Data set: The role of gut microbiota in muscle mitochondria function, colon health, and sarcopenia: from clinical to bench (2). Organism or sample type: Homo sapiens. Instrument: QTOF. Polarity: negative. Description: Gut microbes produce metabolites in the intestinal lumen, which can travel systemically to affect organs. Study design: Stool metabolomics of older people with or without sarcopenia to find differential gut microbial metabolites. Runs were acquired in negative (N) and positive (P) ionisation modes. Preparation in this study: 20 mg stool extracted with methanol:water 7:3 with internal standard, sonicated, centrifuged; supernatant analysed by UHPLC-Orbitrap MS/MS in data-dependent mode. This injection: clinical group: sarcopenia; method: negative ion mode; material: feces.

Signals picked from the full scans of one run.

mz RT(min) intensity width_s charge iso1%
197.962 10.21 5.5e2 59 - -
251.200 10.23 1.3e3 3 - -
174.967 10.23 2.6e2 6 - -
201.906 10.23 7.4e2 36 - -
217.854 10.26 4.0e2 10 - -
253.793 10.28 1.0e3 7 - -
255.790 10.28 8.3e2 8 - -
786.838 10.28 3.8e2 6 - -
256.845 10.29 3.8e2 2 - -
114.989 10.29 3.2e2 16 - -
275.200 10.30 4.3e2 2 - -
612.893 10.32 3.5e2 21 - -
216.853 10.33 1.2e3 44 - -
243.899 10.33 3.7e2 6 - -
983.989 10.33 3.8e2 123 - -
389.245 10.39 1.1e3 3 - -
413.289 10.39 1.1e3 3 - -
334.251 10.39 6.5e2 3 - -
59.015 10.40 5.4e2 3 - -
358.295 10.40 4.0e2 2 - -
391.242 10.41 4.4e2 2 - -
162.839 10.41 3.1e2 5 - -
786.839 10.54 3.1e2 14 - -
174.967 10.54 2.7e2 4 - -
413.290 10.55 8.9e2 5 - -
409.250 10.55 6.5e2 3 - -
199.850 10.56 6.1e2 23 - -
138.890 10.57 4.6e2 10 - -
201.905 10.57 4.0e2 4 - -
101.925 10.57 3.9e2 12 - -
321.219 10.58 6.6e2 5 - -
160.938 10.61 2.8e2 6 - -
158.908 10.62 5.0e2 5 - -
114.990 10.62 3.0e2 9 - -
227.201 10.63 6.0e2 3 - -
360.266 10.66 1.0e3 3 - -
387.285 10.66 6.9e2 3 - -
249.963 10.66 3.4e2 28 - -
285.243 10.67 3.3e2 2 - -
654.304 10.72 3.4e2 8 - -
599.365 10.73 1.1e3 14 1 25
212.910 10.73 3.4e2 15 - -
786.838 10.74 2.7e2 5 - -
465.302 10.77 3.3e2 7 - -
483.240 10.79 4.1e2 4 - -
199.804 10.82 3.1e2 4 - -
253.216 10.82 1.2e3 4 - -
174.966 10.85 2.6e2 3 - -
268.953 10.86 9.0e2 152 - -
249.963 10.89 4.0e2 6 - -
255.791 10.89 4.0e2 8 - -
155.865 10.90 4.4e2 11 - -
311.168 10.91 7.4e2 18 - -
253.793 10.92 4.8e2 12 - -
455.351 10.95 4.9e2 4 - -
241.216 10.96 1.1e3 4 - -
236.816 10.97 7.2e2 21 - -
235.820 10.98 5.3e2 28 - -
514.891 11.00 1.1e3 173 - -
113.926 11.03 6.0e2 32 - -
280.235 11.03 4.4e2 4 - -
162.914 11.04 6.8e2 35 - -
258.863 11.04 6.2e2 12 - -
180.842 11.04 3.7e2 2 - -
379.157 11.05 1.3e3 2 - -
365.245 11.05 1.3e3 3 - -
429.193 11.05 9.0e2 2 - -
156.944 11.05 7.5e2 7 - -
529.118 11.05 5.8e2 2 - -
159.919 11.05 5.2e2 17 - -
178.844 11.05 4.4e2 2 - -
367.242 11.05 4.2e2 2 - -
101.925 11.05 3.9e2 8 - -
340.867 11.05 3.2e2 2 - -
391.260 11.06 9.6e2 3 - -
441.136 11.06 4.9e2 3 - -
84.939 11.06 4.1e2 4 - -
386.195 11.07 4.6e2 2 - -
174.967 11.08 3.0e2 14 - -
153.868 11.10 3.3e2 5 - -
253.793 11.10 2.8e2 3 - -
786.838 11.11 2.8e2 8 - -
316.778 11.14 3.5e2 5 - -
499.915 11.19 6.1e2 153 - -
391.261 11.21 1.2e3 4 - -
393.256 11.21 3.8e2 2 - -
628.870 11.21 3.2e2 4 - -
159.919 11.26 3.6e2 6 - -
768.861 11.26 4.3e2 185 - -
305.247 11.29 5.8e2 2 - -
808.482 11.31 3.3e2 2 - -
174.966 11.31 2.9e2 4 - -
325.183 11.36 8.4e2 12 - -
146.966 11.36 4.2e2 37 - -
628.870 11.38 3.1e2 3 - -
156.944 11.40 3.2e2 4 - -
339.199 11.43 3.9e2 12 - -
114.990 11.46 4.6e2 61 - -
465.302 11.46 6.2e2 20 - -
770.861 11.46 4.3e2 191 - -
469.911 11.48 3.3e2 14 - -
153.868 11.51 2.8e2 4 - -
343.226 11.54 8.8e2 4 - -
79.958 11.54 4.6e2 17 - -
159.919 11.54 3.3e2 6 - -
786.838 11.55 3.4e2 27 - -
258.863 11.56 5.7e2 6 - -
138.890 11.56 4.1e2 3 - -
216.853 11.56 3.7e2 2 - -
243.916 11.57 3.5e2 4 - -
112.935 11.57 3.5e2 9 - -
256.236 11.59 3.1e2 5 - -
60.988 11.60 5.7e2 138 - -
190.944 11.61 2.6e2 4 - -
650.865 11.61 6.2e2 96 - -
634.887 11.61 6.1e2 121 - -
612.893 11.63 4.8e2 103 - -
226.977 11.64 8.9e2 78 - -
983.988 11.66 2.8e2 3 - -
258.864 11.68 4.2e2 14 - -
243.915 11.68 4.1e2 2 - -
160.939 11.71 6.8e2 6 - -
563.099 11.71 6.1e2 3 - -
118.927 11.71 1.3e3 5 - -
785.332 11.71 4.1e2 2 - -
317.224 11.71 3.6e2 5 - -
311.167 11.71 2.9e2 2 - -
340.866 11.72 7.6e2 5 - -
84.939 11.72 6.7e2 9 - -
97.931 11.72 5.5e2 14 - -
325.182 11.72 3.3e2 2 - -
366.224 11.72 3.2e2 2 - -
339.200 11.72 3.2e2 3 - -
156.944 11.73 9.1e2 8 - -
364.937 11.74 8.0e2 114 - -
786.838 11.74 2.7e2 5 - -
138.890 11.75 4.1e2 8 - -
393.892 11.75 1.4e3 179 - -
243.916 11.75 4.3e2 7 - -
174.967 11.77 3.8e2 29 - -
162.913 11.78 3.6e2 7 - -
234.819 11.80 4.8e2 4 - -
204.970 11.80 6.8e2 80 - -
97.931 11.81 4.3e2 3 - -
469.911 11.81 3.5e2 14 - -
110.984 11.82 9.8e2 139 - -
216.853 11.82 4.4e2 3 - -
159.919 11.82 2.8e2 3 - -
79.958 11.82 2.6e2 3 - -
284.931 11.83 8.0e2 92 - -
393.276 11.84 8.2e2 4 - -
234.819 11.87 5.3e2 5 - -
307.263 11.91 1.0e3 4 - -
955.967 11.95 3.1e2 8 - -
529.866 11.96 5.8e2 127 - -
500.912 11.96 5.3e2 197 - -
269.248 11.96 5.1e2 6 - -
520.908 11.97 9.7e2 158 - -
363.941 11.97 8.9e2 157 - -
174.966 11.98 3.6e2 11 - -
983.989 12.00 3.1e2 8 - -
1036.991 12.00 7.0e2 185 - -
114.990 12.01 3.8e2 9 - -
786.838 12.01 3.1e2 12 - -
249.963 12.02 5.5e2 38 - -
469.911 12.04 3.1e2 7 - -
190.944 12.05 2.9e2 3 - -
201.906 12.07 1.2e3 2 - -
103.977 12.07 1.1e3 3 - -
197.962 12.07 9.4e2 3 - -
156.944 12.07 7.7e2 5 - -
97.931 12.07 6.3e2 2 - -
79.958 12.07 4.9e2 6 - -
243.916 12.07 4.5e2 2 - -
485.281 12.07 4.3e2 2 - -
84.938 12.07 4.0e2 2 - -
307.263 12.08 9.7e2 5 - -
138.019 12.09 7.3e2 2 - -
527.256 12.10 1.1e3 2 - -
181.072 12.10 4.4e2 10 - -
639.555 12.10 4.1e2 2 - -
389.266 12.10 3.9e2 2 - -
320.996 12.10 1.4e3 2 - -
351.251 12.10 5.0e2 2 - -
255.232 12.11 1.0e3 4 - -
365.031 12.12 1.2e3 2 - -
269.248 12.12 9.6e2 8 - -
395.274 12.13 1.0e3 2 - -
439.236 12.13 5.2e2 5 - -
201.957 12.14 9.8e2 2 - -
254.997 12.14 6.4e2 2 - -
397.007 12.14 6.3e2 2 - -
538.994 12.14 5.7e2 7 - -
157.035 12.15 1.3e3 3 - -
346.011 12.15 9.8e2 2 - -
599.005 12.15 8.0e2 3 - -
756.993 12.15 7.1e2 3 - -
412.986 12.15 5.7e2 5 - -
674.990 12.15 1.2e3 3 - -
334.974 12.15 6.5e2 8 - -
696.983 12.15 5.2e2 6 - -
774.968 12.15 4.3e2 3 - -
536.971 12.16 1.2e3 3 1 25
848.956 12.16 1.1e3 2 - -
694.959 12.16 6.1e2 3 - -
352.941 12.16 5.0e2 11 - -
930.958 12.16 4.3e2 2 - -
776.962 12.16 4.1e2 2 - -
202.987 12.16 3.4e2 9 - -
472.968 12.16 2.7e2 2 - -
708.940 12.17 1.3e3 3 - -
156.982 12.17 1.3e3 6 - -
270.974 12.17 9.3e2 13 - -
174.992 12.17 8.9e2 7 - -
790.944 12.17 7.5e2 3 - -
710.937 12.17 6.4e2 2 - -
554.946 12.17 6.1e2 4 - -
866.929 12.17 4.8e2 2 - -
792.939 12.17 4.6e2 3 - -
728.909 12.17 3.9e2 2 - -
982.900 12.17 3.5e2 2 - -
948.930 12.17 3.0e2 2 - -
336.970 12.17 2.9e2 2 - -
632.955 12.18 1.2e3 4 - -
414.929 12.18 8.3e2 4 - -
377.966 12.18 8.0e2 10 - -
568.925 12.18 6.9e2 3 - -
238.969 12.18 6.4e2 6 - -
396.957 12.18 6.3e2 3 - -
570.921 12.18 6.0e2 3 - -
388.888 12.18 5.3e2 6 - -
129.023 12.18 5.0e2 5 - -
428.962 12.18 4.5e2 7 - -
634.952 12.18 4.4e2 4 - -
650.933 12.18 4.3e2 4 - -
588.894 12.18 4.1e2 2 - -
652.923 12.18 3.9e2 3 - -
395.939 12.18 3.7e2 5 - -
492.964 12.18 3.5e2 2 - -
474.967 12.19 9.4e2 7 - -
368.922 12.19 8.2e2 5 - -
370.919 12.19 6.4e2 6 - -
476.963 12.19 4.5e2 6 - -
190.984 12.19 3.4e2 2 - -
510.906 12.19 3.1e2 5 - -
237.950 12.20 1.1e3 8 - -
131.973 12.20 7.4e2 6 - -
175.962 12.20 7.0e2 6 - -
372.885 12.20 5.5e2 11 - -
413.912 12.20 5.4e2 7 - -
350.947 12.20 5.4e2 11 - -
212.927 12.20 9.7e2 8 - -
386.891 12.20 5.2e2 5 - -
316.978 12.20 4.8e2 9 - -
239.945 12.20 4.4e2 7 - -
177.957 12.20 3.8e2 4 - -
214.924 12.20 2.7e2 4 - -
714.953 12.20 2.3e2 3 - -
210.930 12.21 1.3e3 10 - -
231.978 12.21 4.3e2 7 - -
415.906 12.22 4.7e2 5 - -
221.025 12.22 4.2e2 4 - -
263.034 12.23 3.3e2 5 - -
379.961 12.24 8.3e2 9 - -
361.987 12.24 7.4e2 9 - -
381.957 12.24 5.9e2 8 - -
352.917 12.25 9.7e2 9 - -
176.986 12.25 7.3e2 13 - -
143.991 12.25 3.7e2 3 - -
61.989 12.25 1.1e3 8 - -
204.000 12.25 8.1e2 11 - -
190.979 12.26 4.9e2 8 - -
395.274 12.26 3.2e2 5 - -
212.902 12.27 6.6e2 8 - -
127.873 12.27 5.5e2 10 - -
103.977 12.27 4.9e2 6 - -
188.882 12.27 4.8e2 9 - -
529.866 12.27 2.7e2 4 - -
434.918 12.27 2.5e2 4 - -
197.962 12.28 3.3e2 5 - -
214.896 12.29 7.0e2 9 - -
186.886 12.29 5.5e2 9 - -
213.906 12.29 5.5e2 5 - -
215.901 12.29 5.0e2 8 - -
170.907 12.29 3.6e2 4 - -
232.870 12.29 3.2e2 6 - -
240.924 12.29 1.0e3 3 - -
150.938 12.29 5.8e2 9 - -
129.871 12.29 4.6e2 7 - -
279.233 12.29 3.6e2 9 - -
146.966 12.30 1.3e3 5 - -
254.949 12.30 8.9e2 8 - -
274.917 12.30 6.6e2 10 - -
276.930 12.30 5.7e2 8 - -
206.975 12.30 4.3e2 4 - -
172.830 12.30 3.6e2 3 - -
178.951 12.31 5.6e2 7 - -
148.968 12.31 5.6e2 19 - -
242.919 12.31 3.9e2 2 - -
185.963 12.31 3.1e2 4 - -
201.957 12.32 1.2e3 6 - -
159.940 12.32 4.6e2 5 - -
101.002 12.32 3.8e2 8 - -
191.858 12.33 9.9e2 4 - -
170.833 12.33 4.6e2 5 - -
136.892 12.34 1.4e3 12 - -
145.865 12.34 1.2e3 3 - -
194.956 12.34 9.7e2 8 - -
189.861 12.34 9.4e2 4 - -
216.880 12.34 7.2e2 3 - -
141.937 12.34 6.8e2 4 - -
218.876 12.34 4.9e2 2 - -
179.910 12.34 4.7e2 2 - -
177.913 12.34 1.2e3 4 - -
168.835 12.34 4.9e2 4 - -
147.862 12.34 4.0e2 2 - -
259.816 12.35 8.9e2 2 - -
157.863 12.35 4.6e2 8 - -
250.874 12.35 3.4e2 3 - -
168.913 12.36 1.0e3 8 - -
188.856 12.36 7.2e2 6 - -
94.981 12.36 5.8e2 4 - -
83.931 12.36 3.1e2 7 - -
190.853 12.37 9.9e2 5 - -
166.835 12.37 9.3e2 6 - -
171.889 12.37 9.0e2 3 - -
97.932 12.37 7.5e2 14 - -
170.910 12.37 6.1e2 6 - -
173.886 12.37 5.6e2 3 - -
198.808 12.37 5.5e2 6 - -
144.869 12.37 5.4e2 2 - -
146.866 12.37 5.3e2 2 - -
94.925 12.37 3.7e2 2 - -
192.850 12.37 3.3e2 6 - -
955.968 12.38 7.6e2 5 - -
92.929 12.38 6.6e2 5 - -
196.811 12.38 5.7e2 24 - -
208.825 12.38 5.0e2 6 - -
253.846 12.38 4.1e2 6 - -
163.839 12.38 3.5e2 3 - -
193.816 12.39 1.2e3 21 - -
216.853 12.39 7.8e2 7 - -
158.847 12.39 7.6e2 20 - -
172.881 12.39 6.1e2 22 - -
983.991 12.39 3.2e2 5 - -
277.769 12.39 3.3e2 3 - -
241.793 12.40 6.3e2 16 - -
115.921 12.40 5.3e2 11 - -
243.790 12.40 4.3e2 10 - -
161.915 12.40 3.3e2 4 - -
200.904 12.41 4.8e2 17 - -
217.853 12.41 2.7e2 4 - -
222.952 12.42 1.2e3 15 - -
198.907 12.42 9.9e2 17 - -
245.895 12.42 9.1e2 4 - -
216.880 12.42 6.8e2 5 - -
280.866 12.42 3.2e2 6 - -
217.870 12.43 5.4e2 5 - -
277.892 12.43 2.6e2 3 - -
178.951 12.44 3.6e2 3 - -
177.913 12.44 1.0e3 6 - -
101.925 12.44 4.8e2 23 - -
150.938 12.44 3.8e2 3 - -
292.895 12.44 2.4e2 2 - -
141.937 12.46 4.3e2 4 - -
201.904 12.46 4.0e2 11 - -
134.866 12.46 3.8e2 12 - -
201.834 12.47 3.6e2 9 - -
201.957 12.47 3.4e2 2 - -
279.233 12.48 2.8e2 4 - -
141.017 12.49 6.3e2 14 - -
218.873 12.49 3.4e2 7 - -
186.884 12.49 2.8e2 3 - -
181.839 12.50 4.5e2 12 - -
249.977 12.52 3.3e2 8 - -
520.907 12.55 2.6e2 4 - -
173.885 12.56 3.2e2 4 - -
94.981 12.57 2.7e2 6 - -
201.889 12.59 4.4e2 8 - -
179.841 12.59 8.4e2 20 - -
189.957 12.60 4.5e2 6 - -
119.947 12.60 4.3e2 20 - -
149.918 12.60 3.2e2 4 - -
187.861 12.60 3.0e2 8 - -
146.966 12.61 1.2e3 16 - -
223.848 12.61 1.0e3 12 - -
161.843 12.61 2.8e2 2 - -
125.874 12.62 9.5e2 10 - -
177.845 12.62 9.4e2 14 - -
981.016 12.62 2.8e2 17 - -
163.840 12.62 2.5e2 3 - -
127.871 12.63 6.2e2 14 - -
245.867 12.64 3.6e2 4 - -
82.954 12.66 6.6e2 54 - -
180.831 12.66 4.8e2 45 - -
257.924 12.67 5.0e2 25 - -
212.901 12.67 4.2e2 30 - -
167.905 12.67 3.6e2 22 - -
143.915 12.67 3.3e2 5 - -
181.938 12.68 3.9e2 9 - -
